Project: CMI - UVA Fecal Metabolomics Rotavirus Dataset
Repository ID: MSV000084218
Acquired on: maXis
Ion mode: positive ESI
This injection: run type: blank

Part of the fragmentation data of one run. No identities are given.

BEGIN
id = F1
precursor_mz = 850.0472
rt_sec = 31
m/z	RelativeIntensity
155.9819	3
185.9499	5
212.9172	5
225.9278	4
227.9255	9
228.9113	5
243.9439	4
245.9387	11
247.9346	2
266.9271	3
297.9311	4
299.9232	3
319.9386	3
563.9688	6
635.9666	4
655.9764	3
675.9787	13
676.9832	4
807.9993	100
809.0077	15
810.0049	4
850.0352	4
END

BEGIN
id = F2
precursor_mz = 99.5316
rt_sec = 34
m/z	RelativeIntensity
82.0287	69
97.0277	100
END

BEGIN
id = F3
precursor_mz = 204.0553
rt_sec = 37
m/z	RelativeIntensity
79.0555	8
84.9601	100
84.9965	7
109.0617	8
118.9511	8
124.0837	6
125.9882	7
126.9900	7
139.0757	6
143.0745	7
145.0182	11
148.9702	6
161.9053	8
163.0055	7
163.0287	17
163.1185	7
163.9421	6
167.1531	7
169.0887	6
170.9662	7
176.1118	9
181.0390	14
END

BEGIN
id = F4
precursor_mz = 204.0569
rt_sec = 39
m/z	RelativeIntensity
84.9600	100
98.9874	9
102.9696	11
113.9542	8
114.9652	10
124.1178	8
125.9856	11
126.9558	9
129.0899	8
132.9505	9
133.0088	10
145.0162	17
145.9241	12
150.9936	14
161.0014	16
162.0093	9
163.1160	8
177.0582	12
179.0242	10
181.0399	37
183.0504	10
204.0588	13
END

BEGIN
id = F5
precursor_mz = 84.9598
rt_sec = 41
m/z	RelativeIntensity
84.0452	43
84.1447	5
84.3629	2
84.9600	100
85.0470	6
END

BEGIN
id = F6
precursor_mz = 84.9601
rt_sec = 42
m/z	RelativeIntensity
84.0439	27
84.0810	21
84.9611	100
85.0371	5
85.0473	7
85.0844	7
END

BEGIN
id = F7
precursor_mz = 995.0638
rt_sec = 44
m/z	RelativeIntensity
76.0761	9
179.0650	3
230.9286	4
245.9348	6
246.9192	3
247.9308	6
249.8999	3
250.9112	11
261.9598	3
312.8889	4
317.9469	5
321.9321	6
451.9643	3
458.9552	3
480.8310	3
543.9649	3
636.4630	3
789.9695	6
921.9155	3
922.0118	100
923.0170	10
924.0367	7
END

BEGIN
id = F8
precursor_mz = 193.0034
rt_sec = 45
m/z	RelativeIntensity
77.0060	13
84.9596	100
87.0795	14
100.9926	39
105.0032	14
109.1041	15
119.0015	20
128.9576	14
128.9901	24
146.0219	17
146.9955	14
152.0302	18
153.0008	15
165.0059	33
168.9587	13
174.9567	12
174.9952	27
175.0159	12
178.0849	12
183.0227	28
188.9760	14
193.0024	88
END

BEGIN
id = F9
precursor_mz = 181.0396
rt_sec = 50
m/z	RelativeIntensity
80.9478	17
84.9597	100
85.8909	5
90.9490	12
90.9778	13
97.9764	13
102.9714	28
112.9557	12
121.0687	15
123.0456	11
123.1191	12
130.0769	9
145.0162	14
150.0596	12
152.9430	10
153.0340	14
153.1375	13
153.9597	11
154.0981	13
163.0307	51
163.0682	13
164.8834	5
END

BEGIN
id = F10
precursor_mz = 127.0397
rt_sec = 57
m/z	RelativeIntensity
80.9447	6
81.0115	6
82.0643	23
84.0795	6
84.9596	51
86.0121	10
98.0614	8
99.0833	7
108.9148	5
109.0040	6
109.0298	7
110.0326	6
110.9745	5
120.9823	6
127.0399	100
END

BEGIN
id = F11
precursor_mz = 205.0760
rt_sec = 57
m/z	RelativeIntensity
84.9600	100
85.9618	8
102.9715	12
111.0520	16
114.9908	7
116.9646	10
125.9897	9
127.9469	6
132.9684	7
139.0575	8
143.9998	9
145.0183	21
146.9777	8
148.1186	10
161.0120	8
163.0304	36
165.0077	8
169.0827	17
173.0105	6
177.9906	7
178.9695	12
181.0271	23
END

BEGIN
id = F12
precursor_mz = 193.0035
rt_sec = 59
m/z	RelativeIntensity
84.9586	48
85.0307	9
90.0423	9
100.9939	25
102.9726	10
123.0458	9
128.9885	19
130.9660	12
135.0447	31
147.0010	23
150.0270	11
152.9739	12
155.0333	8
159.0883	14
165.0135	19
169.0373	9
170.9764	8
174.1554	9
174.9916	33
183.0193	35
184.0235	18
193.0035	100
END

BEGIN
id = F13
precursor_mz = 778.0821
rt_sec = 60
m/z	RelativeIntensity
149.9649	9
171.0003	8
182.9718	7
201.9707	11
209.0086	9
211.9139	9
225.9338	24
241.9468	8
243.9393	19
337.9398	7
338.8614	7
388.9997	8
407.9503	9
409.9369	11
471.9326	8
522.9839	17
542.9672	7
561.9754	20
579.9858	19
693.9928	100
694.9940	13
736.0377	13
END

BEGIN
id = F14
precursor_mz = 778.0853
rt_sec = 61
m/z	RelativeIntensity
153.9850	11
155.0726	10
167.9427	10
183.9590	9
225.9274	8
234.9610	11
243.9465	19
244.9275	9
277.9613	13
283.9318	12
297.0275	15
299.9380	12
368.9768	9
385.9523	8
429.9511	22
508.7424	9
561.9854	22
661.9938	10
693.9932	100
694.9969	32
711.8585	11
736.0294	22
END

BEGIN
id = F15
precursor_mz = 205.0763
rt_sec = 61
m/z	RelativeIntensity
81.0697	6
84.9597	100
100.9311	5
102.9711	4
103.9923	7
118.9461	4
122.9548	6
136.9547	12
140.9429	5
144.9944	6
145.0187	15
153.1315	6
160.0057	6
161.0022	5
163.0319	12
163.1189	7
171.9975	6
175.9772	8
178.9877	5
180.9607	5
181.0372	11
183.0175	5
END

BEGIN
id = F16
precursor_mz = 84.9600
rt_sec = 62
m/z	RelativeIntensity
84.0437	16
84.0814	15
84.9593	100
85.0292	6
85.0474	8
85.0682	6
END

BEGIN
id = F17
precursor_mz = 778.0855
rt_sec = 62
m/z	RelativeIntensity
130.9934	11
227.9256	9
243.9397	23
248.9190	12
264.9308	10
270.9292	9
297.9288	32
309.0094	12
317.9479	18
326.7797	11
350.9718	9
372.9000	12
460.0035	10
518.8122	10
530.7077	12
559.0598	10
561.9811	9
652.7856	9
693.9943	100
735.9905	12
736.0461	34
737.0629	9
END

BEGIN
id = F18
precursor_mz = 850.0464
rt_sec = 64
m/z	RelativeIntensity
154.9995	4
155.9860	4
175.9919	3
212.9175	3
225.9296	4
227.9248	4
228.9105	5
243.9427	5
245.9369	5
246.9236	3
297.9354	3
299.9266	4
319.9375	4
359.9492	4
431.9419	3
451.9610	3
543.9745	5
655.9632	4
675.9874	14
808.0006	100
809.0032	20
850.0490	5
END

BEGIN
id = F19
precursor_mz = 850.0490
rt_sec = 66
m/z	RelativeIntensity
149.9504	2
227.9271	5
228.9102	2
245.9388	4
246.9226	6
248.9193	4
348.9757	2
359.9492	2
523.9557	2
543.9624	4
563.9647	4
655.9786	2
675.9789	11
676.9927	3
807.9121	2
808.0005	100
809.0031	13
809.9936	3
850.0522	6
END

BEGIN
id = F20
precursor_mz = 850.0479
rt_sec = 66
m/z	RelativeIntensity
164.9587	3
175.9887	4
182.9717	3
185.9496	3
212.9162	10
225.9300	6
227.9231	7
228.9128	6
243.9414	3
245.9377	10
246.9238	5
248.9176	5
319.9366	5
320.9133	3
431.9476	5
543.9609	7
563.9814	6
655.9863	5
675.9847	14
693.9903	4
808.0009	100
809.0093	20
END

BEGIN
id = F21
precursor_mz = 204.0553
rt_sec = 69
m/z	RelativeIntensity
81.0342	23
84.9597	100
85.9637	12
102.9713	26
103.0126	12
106.0677	12
110.9733	12
113.9660	17
125.9915	14
141.0939	18
142.9711	12
143.0677	13
143.9936	28
145.0176	15
159.0125	12
163.0106	24
164.0050	17
165.9556	17
167.0060	17
177.0344	19
179.9819	15
202.1411	12
END

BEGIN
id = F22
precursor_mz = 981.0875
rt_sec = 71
m/z	RelativeIntensity
80.9510	9
181.0619	9
228.9758	13
245.1116	11
247.9281	9
250.9025	10
321.9511	16
347.2200	13
371.1038	11
420.7067	10
431.0911	10
447.4255	12
502.9214	11
621.8441	9
656.8847	10
659.6847	10
674.7264	11
677.9784	13
921.9418	12
922.0165	100
924.3838	10
968.9766	13
END

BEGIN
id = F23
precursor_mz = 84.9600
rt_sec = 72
m/z	RelativeIntensity
84.9601	100
85.0324	11
85.0624	5
END

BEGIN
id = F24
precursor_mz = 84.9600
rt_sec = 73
m/z	RelativeIntensity
84.0447	35
84.0824	5
84.9102	4
84.9592	100
END

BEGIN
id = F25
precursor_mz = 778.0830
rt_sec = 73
m/z	RelativeIntensity
175.9872	18
183.9514	15
220.9827	28
221.9713	16
225.9304	19
226.9140	25
245.9345	19
292.9046	15
295.9145	18
337.9395	24
357.9442	18
393.2874	16
414.2759	26
477.8880	18
513.9731	16
526.8677	19
561.7659	20
561.9695	44
596.0350	16
693.9950	99
694.9906	24
736.0366	100
END

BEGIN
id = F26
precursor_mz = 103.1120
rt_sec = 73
m/z	RelativeIntensity
84.0814	16
84.9600	100
85.0285	15
86.0610	5
END

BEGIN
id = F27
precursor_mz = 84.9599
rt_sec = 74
m/z	RelativeIntensity
84.0449	26
84.0799	12
84.9602	100
85.0508	6
85.0667	6
85.0816	6
END

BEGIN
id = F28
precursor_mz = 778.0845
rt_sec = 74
m/z	RelativeIntensity
165.9495	16
207.9846	14
216.9550	13
223.9370	26
241.9472	13
242.9916	17
243.9412	34
244.9270	16
294.8069	12
298.9139	13
313.9479	13
327.2464	12
369.9462	18
488.6731	13
492.8575	18
555.3670	19
561.9781	15
571.9470	19
596.9483	14
693.9974	100
736.0162	36
736.0821	18
END

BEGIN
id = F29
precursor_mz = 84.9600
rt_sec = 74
m/z	RelativeIntensity
83.8064	9
84.0445	37
84.2484	5
84.9604	100
85.0267	17
END

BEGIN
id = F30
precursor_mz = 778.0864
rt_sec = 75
m/z	RelativeIntensity
204.9756	10
210.9230	10
226.9331	9
228.9344	13
243.9448	23
245.0103	13
297.9284	16
317.9355	14
324.7437	10
429.9559	10
449.9589	26
451.0533	9
467.8213	11
473.7112	11
474.8486	9
521.9663	9
557.7694	12
585.9792	9
621.8539	9
693.9865	100
694.9989	22
736.0408	37
END
